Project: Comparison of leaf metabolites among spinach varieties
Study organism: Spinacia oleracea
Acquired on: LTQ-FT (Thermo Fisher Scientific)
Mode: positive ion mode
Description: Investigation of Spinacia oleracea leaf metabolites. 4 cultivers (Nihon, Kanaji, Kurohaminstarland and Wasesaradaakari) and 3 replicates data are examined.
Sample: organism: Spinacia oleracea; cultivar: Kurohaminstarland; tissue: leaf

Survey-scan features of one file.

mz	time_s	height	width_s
811.497	3288	5.5e3	19
1141.657	3290	7.7e3	36
1288.174	3290	5.1e3	27
813.454	3292	4.1e3	31
740.522	3294	2.0e4	23
897.627	3294	1.9e4	23
1038.485	3294	9.6e3	17
394.333	3294	7.5e3	18
470.357	3294	7.2e3	28
235.165	3294	7.0e3	14
663.453	3294	6.8e3	13
249.181	3294	6.3e3	40
721.507	3294	6.2e3	15
714.551	3296	2.6e4	10
235.182	3296	2.3e4	14
750.522	3296	1.7e4	25
694.495	3296	1.4e4	25
1287.169	3296	1.1e4	25
683.575	3296	8.6e3	23
394.329	3296	5.8e3	28
1495.692	3300	9.0e3	37
469.354	3302	1.5e4	26
189.018	3302	1.3e4	20
304.637	3302	8.9e3	14
188.017	3302	7.6e3	48
376.023	3302	7.2e3	24
540.628	3302	4.1e3	14
540.599	3304	1.0e4	18
852.391	3304	8.5e3	18
188.017	3304	7.8e3	35
188.019	3306	1.4e4	8
117.590	3306	6.0e3	22
208.039	3306	5.9e3	18
545.944	3306	5.8e3	35
1080.554	3308	6.8e3	41
379.032	3308	3.6e3	18
541.282	3310	2.8e4	48
235.182	3314	2.2e4	10
380.037	3316	1.0e4	12
641.271	3316	7.0e3	35
1185.648	3316	6.5e3	24
380.028	3318	9.9e3	37
405.215	3318	3.9e3	10
309.997	3320	1.5e4	10
117.590	3320	3.9e3	21
236.184	3322	4.3e4	22
308.001	3322	2.2e4	12
304.637	3322	6.6e3	25
829.389	3324	8.0e3	21
379.031	3324	3.9e3	73
541.606	3324	3.3e3	18
1219.559	3326	5.2e3	16
1253.536	3330	4.3e3	19
810.434	3332	3.2e4	33
811.456	3332	3.9e3	19
405.466	3332	2.9e3	30
308.001	3334	3.2e4	11
810.953	3334	9.6e3	17
405.460	3334	7.3e3	71
380.023	3334	6.7e3	43
625.276	3334	6.5e3	39
539.621	3334	6.5e3	40
359.751	3334	5.9e3	19
553.580	3334	3.6e3	19
1080.887	3336	9.6e3	62
551.854	3336	5.7e3	17
751.070	3336	5.5e3	11
1102.648	3336	2.4e3	11
189.018	3337	1.6e4	45
189.016	3337	6.4e3	17
378.020	3337	5.4e3	15
305.143	3337	5.1e3	43
541.271	3337	4.5e3	25
811.348	3337	3.2e3	11
188.019	3339	1.5e4	35
610.268	3339	1.2e4	28
540.956	3339	7.7e3	15
304.637	3339	7.4e3	32
309.004	3339	4.6e3	11
188.020	3343	1.1e4	35
378.020	3343	4.9e3	28
311.995	3345	7.9e3	24
554.264	3345	4.8e3	15
377.048	3345	4.2e3	9
611.299	3345	3.0e3	20
1101.639	3345	2.7e3	13
381.036	3347	2.9e4	56
235.182	3347	2.4e4	21
188.019	3347	1.3e4	26
562.337	3347	1.0e4	26
548.270	3347	5.5e3	28
379.047	3349	4.3e3	41
117.591	3349	3.0e3	22
1361.263	3350	7.0e3	45
625.276	3350	5.6e3	37
609.225	3350	2.6e3	13
376.016	3350	2.1e3	15
1140.659	3352	4.4e3	24
376.022	3354	5.4e3	28
1101.730	3354	3.7e3	15
